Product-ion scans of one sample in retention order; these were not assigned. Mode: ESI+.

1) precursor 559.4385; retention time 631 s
158.964 (22), 191.101 (17), 206.012 (25), 207.095 (24), 218.911 (19), 226.947 (37), 259.213 (23), 285.242 (32), 287.006 (17), 289.897 (18), 311.291 (17), 331.231 (25), 366.912 (20), 433.283 (17), 504.881 (17), 556.906 (35), 557.489 (26), 559.432 (100)

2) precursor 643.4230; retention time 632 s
125.031 (13), 162.061 (14), 178.099 (14), 274.268 (15), 283.227 (18), 305.086 (14), 341.175 (15), 505.461 (13), 575.430 (100), 576.431 (45), 577.436 (23), 603.484 (16), 640.499 (22), 640.613 (39), 640.716 (21), 641.426 (23), 641.507 (14), 641.580 (35)

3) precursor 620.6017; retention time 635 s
133.103 (17), 137.063 (12), 142.096 (17), 165.167 (14), 208.940 (13), 249.190 (14), 301.094 (13), 312.296 (16), 336.326 (30), 337.333 (20), 381.195 (15), 529.477 (13), 530.416 (13), 560.500 (15), 617.448 (13), 617.524 (19), 618.485 (17), 620.598 (100)

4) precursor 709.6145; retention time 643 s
115.083 (69), 138.087 (37), 146.979 (34), 177.132 (31), 184.075 (62), 226.949 (62), 345.240 (33), 379.331 (84), 397.337 (47), 398.350 (44), 410.682 (33), 415.354 (40), 437.257 (31), 574.503 (45), 638.483 (62), 639.483 (34), 707.570 (38), 709.608 (100)

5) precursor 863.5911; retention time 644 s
102.093 (29), 131.094 (30), 146.976 (27), 151.148 (24), 158.962 (38), 164.919 (33), 165.093 (33), 218.208 (27), 362.169 (31), 362.920 (37), 367.175 (29), 419.316 (30), 801.494 (30), 812.595 (29), 861.573 (72), 861.608 (59), 861.682 (42), 863.583 (100)

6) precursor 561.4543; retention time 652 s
112.990 (42), 142.941 (32), 158.964 (40), 196.166 (32), 216.950 (32), 225.108 (36), 262.281 (31), 296.175 (29), 309.123 (29), 335.156 (30), 373.871 (32), 408.766 (39), 425.304 (35), 426.170 (32), 558.486 (40), 559.409 (100), 559.457 (31), 559.493 (48)

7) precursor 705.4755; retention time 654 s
144.104 (8), 158.966 (9), 181.085 (8), 184.071 (9), 195.000 (8), 226.797 (8), 226.951 (100), 231.173 (9), 294.940 (10), 339.283 (8), 362.932 (28), 430.915 (11), 637.482 (87), 638.479 (37), 639.498 (11), 641.517 (8), 703.529 (11), 703.583 (9)

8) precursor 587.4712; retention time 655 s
127.932 (6), 175.953 (6), 201.161 (5), 209.109 (7), 216.926 (5), 226.952 (15), 329.322 (5), 345.221 (5), 411.250 (5), 417.327 (5), 454.383 (5), 484.239 (5), 516.486 (6), 527.428 (5), 549.414 (5), 570.541 (5), 585.444 (6), 587.463 (100)

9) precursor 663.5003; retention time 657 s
123.044 (15), 123.114 (12), 226.951 (14), 237.111 (14), 239.087 (12), 309.290 (16), 327.232 (12), 331.267 (12), 383.832 (13), 410.340 (15), 440.880 (12), 535.433 (19), 595.474 (19), 620.420 (12), 625.513 (14), 661.500 (14), 661.641 (13), 663.493 (100)

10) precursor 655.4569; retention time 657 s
119.079 (21), 125.098 (20), 213.161 (25), 215.222 (20), 226.949 (36), 299.206 (23), 311.301 (19), 339.288 (17), 385.222 (21), 387.280 (17), 392.134 (19), 397.334 (17), 451.243 (19), 500.373 (17), 587.466 (100), 588.466 (52), 591.627 (18), 594.771 (18)

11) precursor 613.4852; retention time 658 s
140.102 (25), 147.867 (25), 226.954 (24), 235.130 (23), 266.251 (23), 272.985 (21), 284.280 (21), 286.248 (23), 304.267 (24), 331.278 (26), 489.435 (23), 492.419 (24), 554.418 (23), 577.374 (28), 610.587 (40), 610.630 (25), 611.531 (46), 613.479 (100)

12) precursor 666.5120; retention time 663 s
121.103 (4), 157.101 (5), 158.969 (6), 169.086 (5), 221.106 (7), 225.780 (5), 226.953 (10), 361.292 (4), 409.216 (4), 527.282 (5), 547.532 (5), 598.517 (100), 599.518 (53), 600.515 (18), 619.707 (5), 663.498 (29), 664.495 (17), 664.558 (11)

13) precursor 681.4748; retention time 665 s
77.071 (15), 145.100 (16), 173.138 (18), 207.061 (16), 253.067 (31), 254.073 (20), 297.344 (15), 344.253 (13), 397.344 (15), 425.362 (12), 549.445 (20), 613.482 (100), 614.485 (57), 615.487 (16), 621.476 (17), 677.466 (17), 678.497 (13), 679.486 (18)

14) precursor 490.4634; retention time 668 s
125.018 (27), 197.075 (21), 216.925 (21), 237.145 (31), 263.122 (25), 277.148 (21), 312.071 (19), 319.194 (19), 345.170 (20), 349.150 (19), 389.311 (21), 389.342 (19), 401.301 (34), 403.212 (24), 412.252 (20), 433.291 (20), 488.411 (21), 490.461 (100)

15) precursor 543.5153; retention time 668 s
142.937 (15), 276.199 (16), 283.258 (15), 300.291 (18), 311.305 (20), 407.243 (15), 409.221 (16), 427.247 (14), 429.197 (16), 441.373 (14), 475.430 (15), 506.308 (14), 527.424 (16), 527.461 (15), 540.536 (23), 541.536 (15), 542.004 (14), 543.511 (100)

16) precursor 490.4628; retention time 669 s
90.988 (14), 144.052 (16), 158.959 (14), 216.928 (13), 223.089 (13), 235.106 (13), 299.926 (17), 308.941 (22), 335.214 (13), 363.287 (15), 377.194 (12), 394.165 (12), 395.279 (13), 429.293 (14), 475.244 (14), 487.339 (13), 488.363 (16), 490.457 (100)

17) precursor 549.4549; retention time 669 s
158.959 (24), 161.141 (12), 175.108 (11), 235.094 (14), 268.295 (100), 276.278 (13), 286.305 (22), 303.837 (14), 306.182 (11), 311.291 (41), 314.338 (11), 333.207 (15), 358.259 (12), 391.335 (15), 517.238 (15), 528.430 (11), 546.602 (13), 549.451 (45)

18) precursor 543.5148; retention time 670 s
133.982 (30), 135.006 (23), 148.071 (22), 158.979 (23), 256.263 (39), 257.165 (26), 262.249 (20), 266.274 (26), 284.290 (29), 293.130 (20), 311.295 (39), 313.200 (27), 389.299 (22), 416.329 (20), 476.359 (24), 540.541 (33), 541.487 (22), 543.507 (100)

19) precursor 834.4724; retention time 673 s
107.967 (10), 172.112 (11), 173.077 (54), 174.082 (21), 226.951 (32), 237.990 (10), 294.941 (11), 306.216 (10), 362.924 (22), 430.909 (38), 477.326 (11), 766.475 (100), 767.482 (32), 768.479 (19), 769.484 (11), 830.654 (12), 831.591 (29), 832.598 (44)

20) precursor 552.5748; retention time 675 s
226.980 (48), 252.280 (47), 264.268 (95), 265.278 (42), 268.300 (80), 268.955 (37), 269.303 (60), 283.294 (40), 286.311 (75), 287.309 (38), 310.309 (39), 311.295 (67), 312.299 (66), 339.928 (46), 488.367 (38), 550.429 (41), 550.638 (44), 552.569 (100)

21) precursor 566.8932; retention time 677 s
45.024 (10), 123.114 (10), 158.965 (47), 226.952 (100), 227.957 (11), 250.270 (9), 262.251 (55), 263.256 (20), 267.271 (10), 278.278 (9), 279.298 (11), 280.262 (13), 283.259 (9), 284.294 (27), 296.288 (12), 311.292 (28), 312.326 (14), 362.927 (10)

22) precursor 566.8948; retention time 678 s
90.976 (8), 158.964 (31), 226.951 (100), 227.952 (12), 244.982 (9), 257.251 (8), 262.254 (21), 263.019 (7), 263.251 (13), 281.267 (8), 283.257 (16), 284.293 (41), 308.113 (8), 311.296 (15), 312.323 (29), 317.239 (8), 564.522 (7), 565.363 (8)

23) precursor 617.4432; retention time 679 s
133.099 (17), 135.115 (18), 179.142 (19), 230.922 (17), 289.264 (18), 336.337 (24), 358.262 (17), 426.852 (18), 476.111 (18), 549.449 (100), 550.454 (23), 556.488 (17), 613.957 (18), 614.490 (20), 614.556 (23), 615.447 (25), 615.550 (17), 617.447 (24)

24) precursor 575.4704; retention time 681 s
200.235 (62), 209.077 (48), 226.968 (51), 251.203 (49), 263.154 (49), 301.888 (47), 321.241 (44), 326.265 (49), 391.295 (50), 437.216 (51), 439.152 (57), 443.385 (56), 493.328 (46), 515.479 (57), 573.360 (86), 573.409 (61), 573.477 (86), 575.466 (100)

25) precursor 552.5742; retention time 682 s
123.123 (22), 135.123 (20), 137.096 (21), 251.131 (17), 264.268 (19), 264.297 (18), 265.272 (32), 268.299 (100), 283.046 (18), 286.307 (39), 299.195 (17), 311.291 (55), 327.214 (17), 403.347 (19), 505.529 (17), 549.388 (21), 550.625 (64), 552.568 (38)

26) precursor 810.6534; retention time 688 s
163.151 (58), 184.072 (100), 192.776 (48), 193.155 (50), 246.234 (63), 257.228 (85), 274.253 (51), 275.238 (86), 276.231 (53), 277.240 (50), 293.279 (51), 356.353 (83), 398.357 (50), 427.369 (51), 612.568 (59), 631.591 (88), 743.529 (51), 794.630 (57)

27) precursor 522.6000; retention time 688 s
164.085 (14), 177.084 (11), 203.098 (12), 211.205 (14), 249.183 (13), 256.951 (11), 258.288 (13), 265.177 (13), 279.155 (10), 292.231 (11), 337.161 (12), 385.185 (11), 403.318 (11), 462.260 (15), 488.335 (12), 519.351 (16), 519.467 (12), 522.595 (100)

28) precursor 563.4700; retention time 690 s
133.958 (4), 158.964 (8), 165.090 (5), 226.951 (27), 237.105 (4), 244.139 (4), 255.210 (4), 279.228 (4), 305.303 (4), 312.352 (5), 348.262 (5), 366.440 (5), 403.315 (4), 503.474 (5), 544.446 (5), 560.381 (5), 561.344 (7), 563.464 (100)

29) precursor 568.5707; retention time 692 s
48.018 (23), 95.903 (18), 111.112 (21), 137.056 (24), 158.965 (22), 159.968 (20), 226.950 (100), 228.960 (23), 267.121 (20), 284.292 (36), 299.071 (22), 311.290 (57), 312.324 (19), 526.427 (23), 534.310 (18), 565.472 (18), 565.502 (18), 568.568 (91)

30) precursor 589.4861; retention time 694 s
119.087 (5), 123.117 (4), 124.065 (5), 135.133 (5), 158.961 (5), 167.067 (5), 179.176 (5), 258.225 (5), 293.239 (5), 296.124 (5), 335.257 (5), 341.231 (5), 401.384 (5), 414.354 (5), 520.295 (5), 587.413 (10), 587.504 (5), 589.481 (100)

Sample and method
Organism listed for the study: Bryozoan and Tunicates
Acquired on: maXis
Study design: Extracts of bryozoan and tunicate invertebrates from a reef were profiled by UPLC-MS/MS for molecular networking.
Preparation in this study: Invertebrate extracts analysed by UPLC-MS/MS on a maXis instrument.
Material: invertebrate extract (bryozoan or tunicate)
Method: UPLC-MS/MS, maXis
Data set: Moorea Reef Invertebrate Interactions UPLC MS/MS
Keywords: SILAC, Yeast
